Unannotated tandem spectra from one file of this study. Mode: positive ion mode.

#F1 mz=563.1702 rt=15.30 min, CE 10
mz_values <- c(563.170, 387.138)
intensity_values <- c(1.00, 0.04)

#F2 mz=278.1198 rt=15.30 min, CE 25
mz_values <- c(227.104, 205.091, 278.120, 183.078, 181.062, 203.075, 249.117, 196.086, 159.049, 161.065)
intensity_values <- c(1.00, 0.69, 0.65, 0.60, 0.55, 0.49, 0.46, 0.41, 0.33, 0.33)

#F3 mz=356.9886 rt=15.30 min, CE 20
mz_values <- c(333.973, 351.983, 288.021, 315.962, 334.975, 270.010)
intensity_values <- c(1.00, 0.36, 0.15, 0.14, 0.07, 0.06)

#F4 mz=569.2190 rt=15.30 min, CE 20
mz_values <- c(569.218, 393.062)
intensity_values <- c(1.00, 0.01)

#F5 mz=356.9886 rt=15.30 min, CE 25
mz_values <- c(333.973, 288.021, 270.010, 351.983, 315.962, 254.016, 272.026, 334.975, 252.000)
intensity_values <- c(1.00, 0.48, 0.30, 0.22, 0.17, 0.10, 0.09, 0.07, 0.05)

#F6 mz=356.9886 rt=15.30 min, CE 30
mz_values <- c(288.021, 333.973, 270.010, 254.016, 272.026, 351.983, 252.000, 315.962, 208.028, 289.024)
intensity_values <- c(1.00, 0.70, 0.62, 0.31, 0.29, 0.16, 0.13, 0.12, 0.11, 0.07)

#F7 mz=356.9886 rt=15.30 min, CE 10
mz_values <- c(333.973, 351.983, 315.962, 334.975)
intensity_values <- c(1.00, 0.28, 0.14, 0.07)

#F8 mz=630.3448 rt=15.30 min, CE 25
mz_values <- c(114.066)
intensity_values <- c(1.00)

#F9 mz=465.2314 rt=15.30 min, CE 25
mz_values <- c(465.231, 289.141, 289.106, 289.070)
intensity_values <- c(1.00, 0.02, 0.01, 0.01)

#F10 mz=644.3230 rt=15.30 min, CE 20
mz_values <- c(114.066)
intensity_values <- c(1.00)

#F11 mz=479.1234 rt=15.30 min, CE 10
mz_values <- c(479.123, 419.101, 363.112, 437.112, 303.099, 381.122, 321.101, 461.111, 261.078, 303.162)
intensity_values <- c(1.00, 0.40, 0.35, 0.08, 0.05, 0.05, 0.04, 0.04, 0.03, 0.03)

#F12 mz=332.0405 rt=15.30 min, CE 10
mz_values <- c(177.053, 257.009, 145.027)
intensity_values <- c(1.00, 0.61, 0.06)

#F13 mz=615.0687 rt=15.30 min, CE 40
mz_values <- c(359.079, 329.068, 341.069, 223.027, 221.011, 251.021, 311.058, 233.011, 205.016, 339.071)
intensity_values <- c(1.00, 0.33, 0.27, 0.27, 0.23, 0.21, 0.20, 0.19, 0.13, 0.12)

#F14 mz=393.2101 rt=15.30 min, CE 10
mz_values <- c(393.210, 217.124)
intensity_values <- c(1.00, 0.03)

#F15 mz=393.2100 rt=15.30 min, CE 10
mz_values <- c(393.210, 393.297, 393.154, 393.117, 393.081)
intensity_values <- c(1.00, 0.03, 0.02, 0.02, 0.01)

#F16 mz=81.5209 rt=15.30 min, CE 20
mz_values <- c(56.965, 79.018, 70.013, 79.055)
intensity_values <- c(1.00, 0.18, 0.06, 0.04)

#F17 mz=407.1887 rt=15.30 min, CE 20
mz_values <- c(407.189, 231.112, 231.063, 232.116, 328.151, 232.096)
intensity_values <- c(1.00, 0.20, 0.03, 0.02, 0.02, 0.01)

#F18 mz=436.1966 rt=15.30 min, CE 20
mz_values <- c(436.197, 260.164, 261.167, 333.972, 375.994, 196.018)
intensity_values <- c(1.00, 0.40, 0.04, 0.03, 0.02, 0.02)

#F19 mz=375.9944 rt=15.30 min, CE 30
mz_values <- c(333.973, 288.021, 270.011, 315.962, 254.016, 351.983, 272.026, 252.000, 334.975, 289.025)
intensity_values <- c(1.00, 0.71, 0.53, 0.20, 0.19, 0.18, 0.16, 0.10, 0.09, 0.06)

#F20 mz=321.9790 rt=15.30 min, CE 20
mz_values <- c(242.022, 321.979, 243.025)
intensity_values <- c(1.00, 0.08, 0.05)

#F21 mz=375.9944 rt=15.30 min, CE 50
mz_values <- c(208.028, 257.003, 238.992, 254.016, 254.987, 272.998, 272.026, 288.021, 270.011, 224.023)
intensity_values <- c(1.00, 0.97, 0.74, 0.68, 0.60, 0.58, 0.56, 0.46, 0.40, 0.33)

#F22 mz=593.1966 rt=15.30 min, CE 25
mz_values <- c(593.197, 333.972, 103.038, 89.059, 76.075, 133.085)
intensity_values <- c(1.00, 0.03, 0.02, 0.02, 0.02, 0.01)

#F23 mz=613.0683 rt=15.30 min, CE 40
mz_values <- c(339.068, 357.078, 321.057, 309.057)
intensity_values <- c(1.00, 0.07, 0.06, 0.05)

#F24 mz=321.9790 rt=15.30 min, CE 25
mz_values <- c(242.022, 243.025)
intensity_values <- c(1.00, 0.05)

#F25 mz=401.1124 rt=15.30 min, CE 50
mz_values <- c(225.080, 178.032, 243.090, 150.037, 207.069, 56.965, 261.101, 109.011, 72.081)
intensity_values <- c(1.00, 0.84, 0.64, 0.41, 0.15, 0.12, 0.07, 0.05, 0.04)

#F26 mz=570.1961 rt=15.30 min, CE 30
mz_values <- c(394.092, 350.065, 248.033, 306.039, 364.081, 263.057, 380.112, 262.013, 482.143, 292.060)
intensity_values <- c(1.00, 0.60, 0.53, 0.43, 0.33, 0.31, 0.30, 0.26, 0.22, 0.22)

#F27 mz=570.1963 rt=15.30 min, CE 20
mz_values <- c(482.144, 438.118, 570.196, 394.092, 248.034, 350.065, 306.039, 540.185, 527.179, 262.013)
intensity_values <- c(1.00, 0.40, 0.39, 0.39, 0.39, 0.32, 0.31, 0.17, 0.17, 0.16)

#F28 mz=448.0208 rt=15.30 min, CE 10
mz_values <- c(448.021, 432.998, 273.007, 71.084, 406.969, 85.100, 255.158, 271.094)
intensity_values <- c(1.00, 0.03, 0.02, 0.01, 0.01, 0.01, 0.01, 0.01)

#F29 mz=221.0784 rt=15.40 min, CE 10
mz_values <- c(221.079, 197.997, 179.987, 180.995, 199.055, 175.028, 204.011, 181.086, 199.006, 198.044)
intensity_values <- c(1.00, 0.05, 0.04, 0.04, 0.02, 0.01, 0.01, 0.01, 0.01, 0.01)

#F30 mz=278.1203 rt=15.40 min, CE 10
mz_values <- c(278.121, 255.054, 237.043, 227.105, 261.134, 237.021, 255.031, 189.055, 260.093, 273.066)
intensity_values <- c(1.00, 0.17, 0.05, 0.04, 0.04, 0.04, 0.03, 0.03, 0.02, 0.02)

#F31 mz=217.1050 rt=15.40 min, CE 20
mz_values <- c(217.105, 217.158)
intensity_values <- c(1.00, 0.01)

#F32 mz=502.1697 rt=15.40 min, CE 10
mz_values <- c(502.169, 326.137, 432.799, 465.662, 296.339, 312.139, 213.813, 245.102, 345.068, 441.194)
intensity_values <- c(1.00, 0.46, 0.02, 0.02, 0.02, 0.02, 0.02, 0.02, 0.02, 0.02)

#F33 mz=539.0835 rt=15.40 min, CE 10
mz_values <- c(459.126, 283.094, 178.227, 539.078)
intensity_values <- c(1.00, 0.09, 0.08, 0.05)

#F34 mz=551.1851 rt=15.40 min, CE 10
mz_values <- c(551.185, 476.153, 413.076, 298.053, 254.139, 210.940, 227.029, 376.039, 305.362, 332.054)
intensity_values <- c(1.00, 0.08, 0.05, 0.03, 0.02, 0.02, 0.02, 0.02, 0.02, 0.01)

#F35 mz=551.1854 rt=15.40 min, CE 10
mz_values <- c(551.185, 476.153, 178.229, 298.052, 183.878, 178.782, 235.921, 233.908, 84.868, 507.427)
intensity_values <- c(1.00, 0.08, 0.03, 0.02, 0.02, 0.02, 0.02, 0.02, 0.02, 0.01)

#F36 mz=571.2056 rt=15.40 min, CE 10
mz_values <- c(571.205, 190.776, 226.748, 74.965, 347.713, 118.036, 142.861, 408.960, 199.842, 138.159)
intensity_values <- c(1.00, 0.07, 0.07, 0.06, 0.06, 0.06, 0.06, 0.06, 0.06, 0.06)

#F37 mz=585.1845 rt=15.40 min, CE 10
mz_values <- c(585.184, 178.225, 575.281, 343.802, 321.715, 409.026, 84.977, 224.007, 73.082, 121.921)
intensity_values <- c(1.00, 0.07, 0.06, 0.06, 0.06, 0.06, 0.06, 0.06, 0.06, 0.06)

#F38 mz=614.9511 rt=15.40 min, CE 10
mz_values <- c(614.951, 534.994, 553.005, 535.998, 321.977)
intensity_values <- c(1.00, 0.24, 0.03, 0.02, 0.01)

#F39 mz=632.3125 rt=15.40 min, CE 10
mz_values <- c(632.312, 528.478, 78.934, 580.147, 259.189, 481.217, 536.266, 58.000)
intensity_values <- c(1.00, 0.07, 0.07, 0.07, 0.06, 0.06, 0.06, 0.04)

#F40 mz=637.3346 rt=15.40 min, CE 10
mz_values <- c(637.334, 417.342, 475.761, 313.854, 355.252, 382.205, 62.020, 467.998, 239.211, 198.969)
intensity_values <- c(1.00, 0.04, 0.03, 0.03, 0.03, 0.03, 0.03, 0.03, 0.03, 0.03)

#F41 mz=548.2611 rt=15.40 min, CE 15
mz_values <- c(548.261, 178.227, 91.007, 88.930, 377.790, 238.155, 393.966, 258.930, 408.979, 258.968)
intensity_values <- c(1.00, 0.07, 0.02, 0.02, 0.02, 0.02, 0.02, 0.02, 0.01, 0.01)

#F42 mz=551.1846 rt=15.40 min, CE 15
mz_values <- c(551.185, 476.152, 298.053, 323.160, 375.138, 254.139, 223.021, 413.075, 458.141, 352.065)
intensity_values <- c(1.00, 0.49, 0.19, 0.16, 0.14, 0.10, 0.08, 0.08, 0.07, 0.06)

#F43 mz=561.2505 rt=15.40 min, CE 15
mz_values <- c(561.251, 483.586, 217.855, 539.395, 256.840, 329.999, 198.101, 482.164, 124.840, 486.546)
intensity_values <- c(1.00, 0.04, 0.04, 0.04, 0.04, 0.04, 0.04, 0.04, 0.03, 0.03)

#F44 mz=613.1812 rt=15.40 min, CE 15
mz_values <- c(437.149, 415.092)
intensity_values <- c(1.00, 0.20)

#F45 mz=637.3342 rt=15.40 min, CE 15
mz_values <- c(637.334, 443.291, 461.222, 320.202, 79.080, 624.287, 547.237, 542.622, 449.118, 632.423)
intensity_values <- c(1.00, 0.06, 0.02, 0.02, 0.02, 0.02, 0.02, 0.02, 0.02, 0.02)

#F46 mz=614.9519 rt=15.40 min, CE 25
mz_values <- c(455.037, 534.994, 553.005, 456.040, 535.997)
intensity_values <- c(1.00, 0.70, 0.10, 0.07, 0.06)

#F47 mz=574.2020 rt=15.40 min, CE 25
mz_values <- c(574.205, 266.108, 516.200, 252.040, 384.120, 296.068, 472.173, 530.215, 428.146, 340.095)
intensity_values <- c(1.00, 0.16, 0.09, 0.08, 0.06, 0.06, 0.05, 0.04, 0.04, 0.03)

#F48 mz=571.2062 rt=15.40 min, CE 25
mz_values <- c(571.206, 513.200, 249.042, 293.069, 469.174, 205.016, 425.147, 337.095, 527.178, 381.121)
intensity_values <- c(1.00, 0.18, 0.07, 0.07, 0.05, 0.03, 0.03, 0.03, 0.03, 0.02)

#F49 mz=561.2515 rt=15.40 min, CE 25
mz_values <- c(561.250, 206.775, 149.197, 63.031, 250.288, 400.916, 282.755, 388.985, 71.942, 410.439)
intensity_values <- c(1.00, 0.03, 0.03, 0.03, 0.03, 0.03, 0.03, 0.02, 0.02, 0.02)

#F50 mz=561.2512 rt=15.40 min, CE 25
mz_values <- c(561.250, 498.347, 319.994, 262.258, 70.990, 345.918, 172.816, 513.294, 61.023, 63.964)
intensity_values <- c(1.00, 0.03, 0.03, 0.03, 0.03, 0.03, 0.02, 0.02, 0.02, 0.01)

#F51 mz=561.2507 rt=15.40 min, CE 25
mz_values <- c(561.250, 483.795, 438.958, 555.444, 472.945, 311.211, 450.330, 386.712, 533.149, 222.212)
intensity_values <- c(1.00, 0.03, 0.03, 0.02, 0.02, 0.02, 0.02, 0.02, 0.02, 0.02)

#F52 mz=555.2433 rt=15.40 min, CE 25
mz_values <- c(555.242, 114.066, 479.459, 402.314, 59.887, 372.931, 65.008, 382.670, 341.301, 180.785)
intensity_values <- c(1.00, 0.04, 0.03, 0.03, 0.03, 0.03, 0.03, 0.02, 0.02, 0.02)

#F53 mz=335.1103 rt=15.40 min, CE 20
mz_values <- c(335.110, 253.016, 255.053, 271.025, 149.023, 237.044, 293.069, 177.102, 211.064, 214.917)
intensity_values <- c(1.00, 0.13, 0.05, 0.03, 0.03, 0.02, 0.02, 0.02, 0.02, 0.01)

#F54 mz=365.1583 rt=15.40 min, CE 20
mz_values <- c(365.157, 244.100, 241.031, 324.036, 62.916, 241.876, 246.115, 250.939, 309.710, 305.249)
intensity_values <- c(1.00, 0.04, 0.02, 0.01, 0.01, 0.01, 0.01, 0.01, 0.01, 0.01)

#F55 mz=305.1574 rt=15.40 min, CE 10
mz_values <- c(305.157)
intensity_values <- c(1.00)

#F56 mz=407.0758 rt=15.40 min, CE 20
mz_values <- c(376.031, 296.074, 407.070, 231.099, 327.116, 249.063, 178.226, 231.063)
intensity_values <- c(1.00, 0.47, 0.25, 0.19, 0.11, 0.06, 0.06, 0.05)

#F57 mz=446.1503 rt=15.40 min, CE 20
mz_values <- c(149.096, 271.061, 270.117, 446.150, 178.229, 298.060, 325.129, 80.938, 438.095, 233.150)
intensity_values <- c(1.00, 0.19, 0.15, 0.12, 0.07, 0.05, 0.04, 0.04, 0.04, 0.04)

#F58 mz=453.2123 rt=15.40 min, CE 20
mz_values <- c(453.210, 277.142, 278.984, 293.095, 229.141, 289.269, 408.477, 230.843, 52.064, 348.693)
intensity_values <- c(1.00, 0.06, 0.02, 0.02, 0.02, 0.02, 0.02, 0.02, 0.01, 0.01)

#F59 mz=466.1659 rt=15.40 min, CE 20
mz_values <- c(273.091, 194.081, 285.091, 466.163, 345.145, 255.159, 377.116, 237.149, 290.139, 420.003)
intensity_values <- c(1.00, 0.59, 0.53, 0.44, 0.18, 0.18, 0.17, 0.12, 0.11, 0.10)

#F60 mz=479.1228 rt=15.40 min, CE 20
mz_values <- c(321.101, 339.112, 419.102, 479.123, 344.117, 363.112, 303.088, 178.225, 362.128, 303.160)
intensity_values <- c(1.00, 0.81, 0.15, 0.14, 0.12, 0.11, 0.07, 0.06, 0.05, 0.04)

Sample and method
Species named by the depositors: Homo sapiens
Data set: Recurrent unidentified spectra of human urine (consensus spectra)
